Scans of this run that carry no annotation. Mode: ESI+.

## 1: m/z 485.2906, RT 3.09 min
121.102;204 159.118;228 213.114;208 235.139;177 280.877;174 334.143;216 388.868;224 403.698;204 412.282;366 413.273;336 420.986;204 430.296;189 448.320;266 448.357;193 466.176;235 468.310;174 470.286;999 485.293;397

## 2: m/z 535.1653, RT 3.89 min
118.122;54 385.138;65 386.130;79 390.113;109 401.125;72 412.119;69 413.122;62 414.129;59 429.121;178 437.193;63 441.121;247 442.127;129 479.178;127 491.181;72 507.174;203 508.172;53 509.163;60 535.163;999

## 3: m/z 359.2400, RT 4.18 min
221.917;56 239.878;54 247.130;63 253.161;58 257.151;57 279.205;56 279.991;47 282.905;48 293.886;45 296.074;51 297.907;63 300.871;51 314.906;59 315.209;47 322.388;49 328.870;51 357.196;112 359.241;999

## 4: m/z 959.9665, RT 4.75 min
563.386;75 623.269;90 684.181;85 687.391;101 788.317;81 830.137;115 830.642;81 830.693;71 834.628;68 841.207;78 861.147;76 877.206;68 881.220;130 885.958;73 887.642;81 909.105;80 934.904;85 959.966;999

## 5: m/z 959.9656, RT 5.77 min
132.986;93 135.051;63 422.249;61 449.344;66 533.024;60 583.123;63 702.649;78 774.143;63 790.694;64 863.309;64 864.169;66 874.609;66 878.740;70 896.314;79 907.102;61 915.628;66 925.119;69 959.972;999

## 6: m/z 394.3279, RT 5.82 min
107.965;66 135.086;73 140.143;117 150.894;56 263.086;61 269.873;56 298.921;59 313.977;53 319.016;54 319.068;67 341.183;60 347.083;61 353.175;123 358.254;66 368.987;67 369.947;54 392.311;80 394.330;999

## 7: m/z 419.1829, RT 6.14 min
133.108;71 149.023;89 149.074;79 158.967;81 163.005;89 217.092;71 226.958;79 274.892;89 300.926;67 313.195;77 323.274;83 340.855;83 350.884;67 370.876;113 377.129;67 385.012;79 416.753;89 419.180;999

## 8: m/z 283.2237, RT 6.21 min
70.953;64 95.093;53 129.041;61 135.053;61 147.119;55 149.127;53 150.138;60 155.104;51 179.002;60 204.114;55 240.933;64 242.958;55 245.013;51 247.067;62 247.242;53 268.306;64 281.151;65 283.225;999

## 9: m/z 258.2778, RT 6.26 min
97.967;54 130.963;60 133.051;46 142.017;51 147.985;49 183.113;47 183.135;51 194.908;65 212.920;62 213.053;61 215.027;51 232.922;53 234.947;71 236.110;84 247.089;47 256.263;98 256.297;279 258.279;999

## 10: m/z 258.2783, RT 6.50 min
105.026;55 109.100;59 121.100;56 124.119;51 137.134;59 158.970;80 174.147;49 178.987;51 188.960;69 194.911;51 214.919;61 220.100;55 236.946;52 241.951;52 248.160;62 252.956;58 256.302;98 258.281;999

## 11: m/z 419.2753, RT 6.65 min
145.943;43 234.953;46 250.942;61 256.318;47 284.914;50 300.916;45 311.833;48 322.892;51 329.238;60 333.230;42 335.191;43 342.843;46 350.881;53 355.056;56 367.055;48 403.114;53 417.758;54 419.276;999

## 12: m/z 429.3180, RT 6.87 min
158.967;69 181.115;55 187.069;77 199.070;60 226.951;166 233.098;72 235.200;63 244.891;57 280.957;71 311.296;68 332.881;60 348.969;63 374.856;68 387.159;59 396.769;60 411.222;63 427.105;69 429.319;999

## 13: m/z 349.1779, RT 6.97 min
133.083;44 151.094;142 168.045;49 169.029;35 270.318;34 271.264;42 284.968;60 288.250;55 288.909;34 302.885;36 304.865;32 307.899;36 312.745;34 320.896;37 333.297;198 334.303;39 347.208;38 349.178;999

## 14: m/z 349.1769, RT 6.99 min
117.067;37 132.989;35 142.081;37 151.098;70 191.186;38 201.081;34 205.190;41 227.235;36 235.203;35 254.217;44 270.334;44 298.924;41 330.041;48 333.297;111 334.314;40 345.409;34 347.178;55 349.178;999

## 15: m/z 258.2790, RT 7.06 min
133.108;71 136.919;70 178.988;57 181.933;62 188.989;70 214.917;50 218.891;57 218.931;51 219.099;56 222.929;82 228.136;67 234.959;71 240.268;106 256.087;75 256.131;62 256.263;67 256.309;62 258.278;999

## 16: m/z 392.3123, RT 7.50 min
115.961;53 150.084;88 164.112;72 195.123;56 220.164;140 221.173;381 222.176;129 236.159;103 237.163;63 238.178;71 250.176;229 251.179;69 290.207;105 326.219;56 374.303;293 390.277;108 390.285;91 392.312;999

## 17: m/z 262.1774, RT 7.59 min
137.960;39 152.982;38 194.930;49 219.105;50 243.048;44 248.935;40 260.281;47 262.179;999

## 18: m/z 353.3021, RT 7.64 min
132.088;161 175.146;182 205.113;148 210.192;155 220.941;175 239.142;145 240.890;158 250.939;138 273.185;141 277.203;148 287.163;138 289.921;148 290.878;168 331.300;367 335.294;525 336.298;195 351.169;172 353.302;999

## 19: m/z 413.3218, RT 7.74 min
139.926;74 200.029;92 213.085;99 219.200;80 220.945;66 276.932;69 288.916;126 295.937;93 296.071;73 303.247;81 366.902;67 369.856;85 370.836;80 370.877;81 396.437;87 406.907;95 411.278;74 413.322;999

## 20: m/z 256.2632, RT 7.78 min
105.071;11 117.108;12 135.116;13 144.057;11 144.139;13 149.069;11 156.179;12 160.893;13 186.188;11 188.023;11 194.921;14 209.155;14 214.918;18 218.061;13 223.262;13 250.938;11 252.951;11 256.263;999

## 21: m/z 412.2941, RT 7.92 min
191.183;31 219.015;27 219.879;29 226.944;25 257.221;29 278.896;29 284.891;33 317.749;27 342.221;29 353.297;29 364.886;27 376.319;999 377.323;253 378.325;33 393.317;48 407.257;27 410.372;35 412.293;307

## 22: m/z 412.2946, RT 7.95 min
145.103;31 215.159;38 230.925;39 234.191;35 279.132;29 337.173;32 343.223;33 351.137;32 353.015;30 353.247;31 371.165;50 376.317;999 377.320;256 378.318;46 379.323;29 393.314;44 394.107;31 412.295;454

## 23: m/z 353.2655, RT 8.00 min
111.117;63 113.079;65 217.201;69 245.224;81 265.873;78 282.902;65 313.178;71 313.903;75 314.189;71 314.298;125 315.255;69 323.915;93 330.196;75 332.300;121 335.293;81 339.153;66 351.245;66 353.267;999

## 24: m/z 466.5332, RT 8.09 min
107.964;55 135.051;49 211.120;55 214.252;52 214.917;52 225.065;50 262.909;52 263.923;55 330.909;55 337.210;68 350.101;55 353.262;48 353.883;62 400.366;77 404.046;55 448.303;49 464.524;49 466.533;999

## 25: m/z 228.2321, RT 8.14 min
97.102;59 100.960;61 106.022;75 128.954;65 130.999;58 153.946;77 154.156;55 158.985;71 165.961;61 186.954;108 194.125;92 203.140;72 209.091;64 209.129;88 210.222;56 212.147;71 221.146;65 228.232;999

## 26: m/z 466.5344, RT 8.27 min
139.047;83 228.882;59 242.288;67 245.995;68 299.188;64 332.900;59 334.907;65 360.008;70 401.043;71 421.231;86 422.875;62 423.153;65 427.315;67 433.380;71 441.460;78 447.279;62 462.321;59 466.532;999

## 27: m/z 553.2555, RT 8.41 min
187.026;108 220.932;149 285.099;79 301.106;104 302.191;85 329.127;79 333.674;110 348.906;79 418.841;96 418.879;85 419.188;75 474.828;81 503.826;95 510.472;85 526.904;87 529.502;79 546.499;93 553.254;999

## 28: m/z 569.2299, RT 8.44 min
90.977;55 243.949;57 294.945;77 298.972;48 323.267;42 362.923;91 397.313;62 399.781;46 430.914;60 436.810;48 454.337;51 458.849;42 466.537;55 488.830;39 499.844;41 506.792;51 562.216;39 569.229;999

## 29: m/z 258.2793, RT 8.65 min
119.087;50 133.099;72 137.078;58 178.989;139 184.976;57 188.979;79 199.134;62 201.012;60 203.146;58 214.919;68 219.106;75 222.938;65 225.101;54 238.198;51 240.257;61 256.267;165 256.309;69 258.279;999

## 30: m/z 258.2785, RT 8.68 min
94.936;60 122.052;79 135.079;69 158.962;60 170.900;71 171.009;67 178.985;122 180.986;98 189.174;90 198.116;119 202.984;64 235.939;71 240.266;166 246.957;79 250.936;86 256.259;129 256.293;79 258.280;999

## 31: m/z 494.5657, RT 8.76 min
220.933;55 221.946;88 226.955;62 230.928;70 240.263;60 243.284;70 260.718;65 280.860;78 288.924;173 353.273;58 359.189;60 433.281;77 456.115;60 492.416;65 494.565;999

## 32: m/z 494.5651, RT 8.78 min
242.257;54 261.075;64 270.308;55 288.922;69 362.941;73 484.272;51 494.564;999

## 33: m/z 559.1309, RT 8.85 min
130.931;66 288.923;132 289.143;62 301.211;216 302.208;66 310.867;58 357.904;59 371.154;56 419.302;62 424.898;59 425.142;64 452.819;60 478.104;74 494.262;72 518.961;59 545.108;56 545.487;78 559.129;999

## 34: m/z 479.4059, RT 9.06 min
172.114;25 180.039;13 241.100;14 250.177;15 292.850;14 301.181;16 414.830;13 419.354;14 425.117;13 439.059;13 439.133;123 440.137;46 441.132;55 443.130;13 461.359;13 476.338;22 477.391;69 479.407;999

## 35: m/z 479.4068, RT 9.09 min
162.939;12 172.127;13 200.953;15 212.084;15 246.892;13 351.196;19 374.159;13 389.206;12 437.230;12 439.130;73 440.140;52 441.127;42 442.128;13 476.403;15 477.333;13 477.390;135 477.903;15 479.406;999

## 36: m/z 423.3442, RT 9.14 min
95.083;47 136.122;51 140.961;38 156.999;37 158.965;36 189.086;36 216.920;59 237.154;33 242.899;37 251.141;36 288.924;115 348.163;44 352.260;47 363.878;40 382.945;38 385.190;53 421.297;34 423.341;999

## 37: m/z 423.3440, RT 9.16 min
90.973;38 140.069;39 191.174;44 216.914;46 220.935;46 226.943;37 248.994;43 252.142;38 271.897;38 288.920;99 322.159;43 331.238;36 346.119;45 351.170;45 400.178;36 410.343;40 421.246;56 423.343;999

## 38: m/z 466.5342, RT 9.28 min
135.053;11 179.103;16 225.835;13 235.194;14 257.236;17 299.206;15 315.110;13 330.908;10 382.011;11 383.159;13 390.066;15 396.979;14 425.342;12 441.271;16 463.378;11 466.534;999

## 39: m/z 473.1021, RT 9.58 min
116.054;41 128.142;70 172.116;290 173.118;39 200.948;23 286.032;71 286.061;24 287.049;25 319.221;23 396.164;24 426.070;27 442.875;21 451.144;22 468.462;23 471.023;27 471.105;999 471.331;92 473.106;767

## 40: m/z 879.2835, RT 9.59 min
116.051;65 117.052;42 172.118;94 288.034;50 309.060;41 403.706;44 464.837;40 469.975;48 471.106;999 472.108;245 473.102;469 474.107;97 475.097;62 523.620;43 580.225;43 635.739;41 810.790;41 812.763;45

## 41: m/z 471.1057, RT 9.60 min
116.054;27 128.142;43 172.115;156 173.117;32 174.110;22 175.096;22 183.207;29 200.948;36 268.027;32 286.037;30 288.033;60 403.837;31 422.265;23 467.539;44 468.537;133 469.318;37 469.537;23 471.103;999

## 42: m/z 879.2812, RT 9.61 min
116.055;61 172.118;99 174.108;63 200.952;79 289.907;75 305.177;69 327.898;59 409.186;60 430.926;67 471.103;999 472.106;312 473.100;721 473.272;64 474.104;215 475.097;72 476.101;97 495.558;61 522.580;59

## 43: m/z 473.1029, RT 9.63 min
116.056;72 117.056;49 118.047;39 128.144;49 172.116;438 268.035;44 288.037;39 332.747;40 348.857;40 370.993;43 383.759;38 394.169;36 395.155;40 421.910;42 428.233;44 471.104;999 471.327;86 473.103;834

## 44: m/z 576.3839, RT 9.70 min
166.084;93 226.948;148 254.137;90 381.315;137 436.290;93 436.864;83 442.870;137 443.893;73 444.871;80 466.800;76 482.820;70 486.299;85 562.570;83 565.896;80 573.397;132 573.898;148 574.398;103 576.388;999

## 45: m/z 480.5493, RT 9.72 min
148.040;70 157.083;63 216.920;54 227.019;68 230.925;63 240.263;62 259.034;70 274.941;54 278.896;67 371.246;85 372.175;70 440.148;59 441.132;113 445.790;56 478.234;67 478.539;227 480.547;999

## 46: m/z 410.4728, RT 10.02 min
166.051;83 175.948;62 216.923;75 240.900;83 272.127;89 273.192;70 301.175;62 311.254;89 320.835;65 340.967;64 343.216;61 352.279;57 368.319;97 370.159;75 388.850;73 391.405;62 408.242;57 410.471;999

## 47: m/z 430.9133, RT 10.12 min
112.120;58 146.117;53 158.963;146 226.952;999 228.958;53 291.061;50 294.937;85 320.860;47 325.296;55 338.743;53 362.924;103 395.063;59 409.223;63 427.715;58 428.233;56 428.288;80 428.323;53 429.324;50

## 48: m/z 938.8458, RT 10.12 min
158.967;94 214.252;90 226.951;148 229.952;94 294.935;90 430.911;186 466.534;999 467.535;251 468.536;209 492.560;109 744.741;90 748.716;84 770.851;84 771.366;102 792.750;84 860.289;107 936.810;88 938.846;134

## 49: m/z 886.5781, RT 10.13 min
171.082;94 226.955;291 242.927;157 302.157;87 342.287;86 410.477;121 413.265;320 493.431;121 494.429;89 494.562;310 495.147;89 495.300;999 496.297;352 515.309;91 516.928;84 569.417;79 834.059;77 846.365;106

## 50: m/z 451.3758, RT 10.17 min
160.974;75 193.084;67 227.958;71 229.231;82 244.926;86 256.264;98 298.277;82 321.316;67 385.180;94 410.097;67 413.261;80 451.373;999

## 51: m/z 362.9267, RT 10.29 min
137.127;81 140.070;73 151.078;70 158.963;589 169.868;106 226.120;68 226.953;999 228.957;72 251.134;83 297.157;73 318.886;64 320.871;75 332.170;93 335.946;87 352.357;79 361.138;72 361.200;114 361.324;178

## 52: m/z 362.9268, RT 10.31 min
154.992;52 158.964;611 173.965;47 184.889;66 226.951;999 227.054;46 252.869;52 320.867;48 360.322;120 361.165;49 361.239;51 361.315;98

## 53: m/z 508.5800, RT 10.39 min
158.940;71 158.970;68 226.953;62 254.940;57 256.301;124 258.010;62 270.308;65 271.323;85 289.925;65 310.871;64 372.159;60 374.884;68 431.907;59 465.305;70 471.101;71 506.565;40 508.582;999

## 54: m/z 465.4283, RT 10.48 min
226.955;6 242.279;6 465.428;999

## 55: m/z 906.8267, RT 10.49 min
148.935;106 158.960;140 173.129;120 226.951;570 227.949;163 239.259;106 294.934;106 362.926;226 430.920;104 465.427;999 466.432;400 466.534;136 467.427;124 566.889;212 702.867;102 763.707;113 770.846;124 850.881;102

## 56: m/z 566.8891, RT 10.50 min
135.058;82 143.037;81 158.966;246 195.113;78 226.952;999 227.957;90 243.949;96 284.300;96 288.926;87 294.936;173 362.926;833 363.929;154 430.913;345 498.890;88 532.428;73 533.852;75 563.361;78 564.351;78

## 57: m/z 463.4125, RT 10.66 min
141.075;33 158.963;82 177.109;35 205.895;30 226.949;130 282.053;36 294.936;53 295.021;35 302.157;36 352.801;31 397.226;31 428.242;31 445.363;32 460.422;36 460.782;35 461.396;140 461.782;37 463.413;999

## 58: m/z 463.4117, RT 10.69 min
158.961;156 226.951;410 228.906;277 231.025;140 242.282;238 252.117;180 362.930;297 428.716;168 460.270;148 461.299;261 461.350;144 461.393;156 463.409;999

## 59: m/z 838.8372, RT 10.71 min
158.966;316 226.952;999 294.936;122 352.898;81 362.923;136 363.954;78 430.910;346 470.854;70 498.895;94 498.967;85 566.891;312 584.989;75 587.553;70 634.859;91 702.807;74 702.860;85 703.842;88 770.870;94

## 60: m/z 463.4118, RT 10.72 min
153.073;220 158.960;176 159.965;191 206.996;191 214.208;196 226.950;299 242.288;215 270.311;362 322.816;260 330.988;215 347.917;220 395.790;176 457.153;186 460.298;220 461.281;264 461.395;632 463.407;999

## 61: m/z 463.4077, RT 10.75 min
107.969;473 158.962;999 212.002;384 214.251;660 217.879;375 226.952;660 259.925;464 287.027;482 460.294;500 460.782;437 461.391;553 463.415;714

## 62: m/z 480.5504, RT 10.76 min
174.901;24 184.895;33 204.253;21 208.942;19 226.954;22 228.268;21 242.930;24 243.936;23 254.280;23 318.021;21 343.138;22 371.166;43 407.924;21 439.128;42 441.295;104 442.299;80 478.239;32 480.549;999

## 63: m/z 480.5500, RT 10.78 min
158.965;34 174.936;20 215.971;21 226.953;44 235.139;28 257.304;21 353.251;27 369.362;20 371.170;23 432.797;24 439.127;33 440.133;35 441.133;38 441.298;142 441.778;20 461.269;21 478.422;24 480.551;999

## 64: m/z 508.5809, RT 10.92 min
226.957;56 256.303;45 258.861;42 270.316;44 287.790;52 371.171;44 373.166;40 374.883;45 379.913;48 439.127;42 440.148;47 441.230;48 441.300;184 442.307;41 465.768;45 471.099;42 506.562;58 508.580;999

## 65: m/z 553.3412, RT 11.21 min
158.965;22 216.156;20 226.949;66 441.213;39 441.299;24 442.227;25 497.279;999 498.283;317 499.287;93 515.288;26 550.371;21 550.485;27 550.624;36 551.629;45 553.343;25

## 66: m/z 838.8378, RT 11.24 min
136.094;80 158.964;133 226.950;999 227.949;106 294.938;100 362.926;243 363.921;77 430.913;234 498.901;130 566.889;307 567.900;124 568.537;75 576.155;72 634.873;288 702.856;276 703.878;103 719.301;72 838.842;84

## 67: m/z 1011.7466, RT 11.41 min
158.965;83 226.951;231 294.934;131 336.928;80 362.920;100 369.167;107 412.188;87 430.915;85 438.509;78 683.812;78 755.513;126 834.842;80 893.851;92 906.822;144 921.577;92 948.250;83 989.758;85 1011.749;999

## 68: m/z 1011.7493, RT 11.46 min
158.960;150 217.087;94 226.955;410 362.924;205 430.924;94 495.572;100 498.897;201 530.830;94 634.882;193 702.862;150 755.523;160 761.566;113 762.541;135 770.837;92 848.763;92 1008.820;105 1009.725;98 1011.748;999

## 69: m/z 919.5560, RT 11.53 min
158.965;108 170.981;118 226.949;509 294.939;110 310.920;116 320.867;106 379.917;108 430.909;360 477.278;106 491.245;121 495.555;104 506.266;104 538.244;116 566.895;110 607.265;118 771.333;114 853.799;106 919.559;999

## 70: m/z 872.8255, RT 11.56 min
158.964;155 226.951;999 257.036;83 294.947;95 352.854;95 362.927;180 388.849;89 430.909;392 498.890;158 547.453;97 566.891;143 602.189;83 634.882;222 640.903;93 707.041;95 737.188;97 803.720;89 804.702;126

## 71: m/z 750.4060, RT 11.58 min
226.951;241 252.876;82 362.925;126 379.914;94 413.831;90 504.389;86 524.846;84 655.314;82 695.354;126 709.380;999 710.382;674 711.376;636 712.382;337 746.846;132 746.898;101 747.848;88 748.849;201 750.408;182

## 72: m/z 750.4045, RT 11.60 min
158.962;50 226.952;167 268.969;50 447.908;48 489.734;49 538.615;51 693.351;83 694.348;86 709.380;999 710.384;375 711.379;778 712.379;221 713.394;100 746.861;70 747.385;52 747.494;72 747.851;102 750.410;62

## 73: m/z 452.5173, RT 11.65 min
180.987;70 187.031;83 190.985;92 214.258;77 226.952;115 242.282;72 252.873;68 256.300;83 259.022;67 284.297;58 383.234;67 385.184;55 385.318;67 452.517;999

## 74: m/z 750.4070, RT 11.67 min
226.953;21 693.348;41 709.380;999 710.384;416 711.381;374 712.382;188 713.384;39 750.407;33

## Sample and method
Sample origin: Cyanobacteria
Mass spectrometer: maXis
Preparation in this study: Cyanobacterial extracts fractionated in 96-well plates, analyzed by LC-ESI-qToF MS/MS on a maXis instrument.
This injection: method: LC-ESI-qToF MS/MS, maXis
Data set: Cyanobacteria
